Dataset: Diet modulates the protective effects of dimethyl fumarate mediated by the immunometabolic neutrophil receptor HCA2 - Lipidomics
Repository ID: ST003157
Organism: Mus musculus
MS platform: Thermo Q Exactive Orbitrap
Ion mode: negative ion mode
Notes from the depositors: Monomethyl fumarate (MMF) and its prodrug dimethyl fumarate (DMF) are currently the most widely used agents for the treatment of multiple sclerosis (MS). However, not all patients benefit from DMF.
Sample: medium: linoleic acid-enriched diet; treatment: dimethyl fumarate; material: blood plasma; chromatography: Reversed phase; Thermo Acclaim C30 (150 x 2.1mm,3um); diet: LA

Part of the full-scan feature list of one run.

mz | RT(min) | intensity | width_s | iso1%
566.901 | 29.37 | 4.0e4 | 57 | -
1003.832 | 29.69 | 3.8e4 | 39 | -
729.512 | 29.91 | 3.6e4 | 86 | -
428.070 | 30.20 | 7.9e4 | 76 | -
679.397 | 30.20 | 4.6e4 | 408 | -
684.748 | 30.20 | 3.6e4 | 33 | -
634.889 | 30.35 | 3.5e4 | 12 | -
1037.827 | 30.60 | 3.5e4 | 51 | -
566.901 | 30.71 | 4.3e4 | 39 | -
666.368 | 30.85 | 7.3e4 | 465 | -
638.337 | 30.85 | 5.7e4 | 31 | -
694.400 | 30.85 | 5.3e4 | 35 | -
998.822 | 30.87 | 3.8e4 | 51 | -
793.839 | 30.89 | 3.6e4 | 94 | -
969.838 | 30.98 | 4.4e4 | 25 | -
722.431 | 31.38 | 3.8e4 | 193 | -
1201.785 | 31.58 | 3.7e4 | 92 | -
1037.825 | 31.60 | 3.5e4 | 156 | -
672.446 | 31.69 | 5.5e4 | 44 | -
788.522 | 31.71 | 7.2e4 | 502 | -
756.541 | 31.71 | 4.4e4 | 198 | -
861.827 | 32.05 | 3.8e4 | 102 | -
688.741 | 32.20 | 3.5e4 | 92 | -
674.726 | 32.20 | 3.4e4 | 121 | -
910.772 | 32.51 | 3.8e4 | 230 | -
638.822 | 32.54 | 5.5e4 | 333 | -
1051.777 | 32.60 | 3.4e4 | 140 | -
793.839 | 32.63 | 3.7e4 | 125 | -
1065.811 | 32.67 | 4.2e4 | 89 | -
707.429 | 32.73 | 3.5e4 | 108 | -
697.888 | 32.84 | 4.0e4 | 109 | -
935.845 | 32.84 | 3.8e4 | 24 | -
930.836 | 32.89 | 3.7e4 | 33 | -
799.554 | 33.02 | 4.3e4 | 86 | -
901.851 | 33.08 | 3.5e4 | 96 | -
687.760 | 33.20 | 4.3e4 | 56 | -
774.796 | 33.20 | 4.0e4 | 90 | -
380.921 | 33.20 | 3.9e4 | 9 | -
581.871 | 33.20 | 3.7e4 | 23 | -
366.869 | 33.22 | 1.4e5 | 34 | -
585.866 | 33.22 | 1.1e5 | 23 | -
366.906 | 33.22 | 7.9e4 | 20 | -
567.856 | 33.22 | 7.7e4 | 20 | -
569.855 | 33.22 | 5.8e4 | 9 | -
882.646 | 33.22 | 4.4e4 | 9 | -
572.852 | 33.22 | 4.3e4 | 17 | -
688.741 | 33.22 | 4.1e4 | 16 | -
469.781 | 33.22 | 4.0e4 | 27 | -
465.787 | 33.22 | 3.8e4 | 21 | -
656.716 | 33.22 | 3.5e4 | 32 | -
707.824 | 33.22 | 3.5e4 | 25 | -
1296.804 | 33.24 | 3.6e4 | 21 | -
761.494 | 33.49 | 4.8e4 | 221 | -
690.449 | 33.55 | 6.3e4 | 76 | -
662.418 | 33.58 | 3.6e4 | 35 | -
566.901 | 33.65 | 3.4e4 | 8 | -
589.880 | 33.67 | 5.1e4 | 343 | -
684.747 | 33.67 | 4.0e4 | 29 | -
656.716 | 33.67 | 3.5e4 | 19 | -
380.885 | 33.67 | 3.4e4 | 20 | -
728.509 | 33.71 | 6.4e4 | 338 | -
840.872 | 33.91 | 3.4e4 | 55 | -
1106.802 | 34.53 | 3.5e4 | 15 | -
976.846 | 34.55 | 3.6e4 | 54 | -
731.883 | 34.66 | 4.9e4 | 24 | -
935.845 | 34.92 | 3.6e4 | 91 | -
842.784 | 34.99 | 3.8e4 | 138 | -
514.800 | 35.01 | 7.4e4 | 240 | -
826.583 | 35.01 | 5.5e4 | 503 | -
978.760 | 35.05 | 3.5e4 | 144 | -
1462.711 | 35.12 | 3.3e4 | 12 | -
686.426 | 35.36 | 2.7e5 | 505 | 46
714.457 | 35.36 | 2.2e5 | 160 | 51
658.395 | 35.36 | 1.7e5 | 416 | -
742.489 | 35.36 | 1.5e5 | 359 | 52
677.400 | 35.36 | 1.2e5 | 45 | -
678.394 | 35.36 | 1.1e5 | 46 | -
770.520 | 35.36 | 1.0e5 | 528 | 53
700.478 | 35.36 | 9.5e4 | 95 | -
798.551 | 35.36 | 8.1e4 | 504 | -
706.426 | 35.36 | 7.7e4 | 92 | -
670.731 | 35.36 | 6.2e4 | 18 | -
734.458 | 35.36 | 6.0e4 | 67 | 42
728.473 | 35.36 | 5.9e4 | 52 | -
624.804 | 35.36 | 5.8e4 | 220 | -
784.572 | 35.36 | 4.2e4 | 22 | -
762.490 | 35.36 | 4.0e4 | 93 | -
724.429 | 35.36 | 3.6e4 | 15 | -
570.833 | 35.36 | 3.6e4 | 216 | -
648.366 | 35.38 | 1.7e5 | 527 | 39
700.442 | 35.38 | 6.5e4 | 92 | 50
733.463 | 35.38 | 6.5e4 | 115 | -
827.586 | 35.58 | 3.8e4 | 44 | -
861.827 | 35.58 | 3.6e4 | 90 | -
1022.798 | 35.66 | 3.5e4 | 40 | -
676.397 | 35.73 | 2.7e5 | 527 | -
704.428 | 35.73 | 2.2e5 | 125 | -
420.841 | 35.73 | 1.2e5 | 72 | -
438.099 | 35.73 | 1.1e5 | 580 | -
760.491 | 35.73 | 9.8e4 | 288 | -
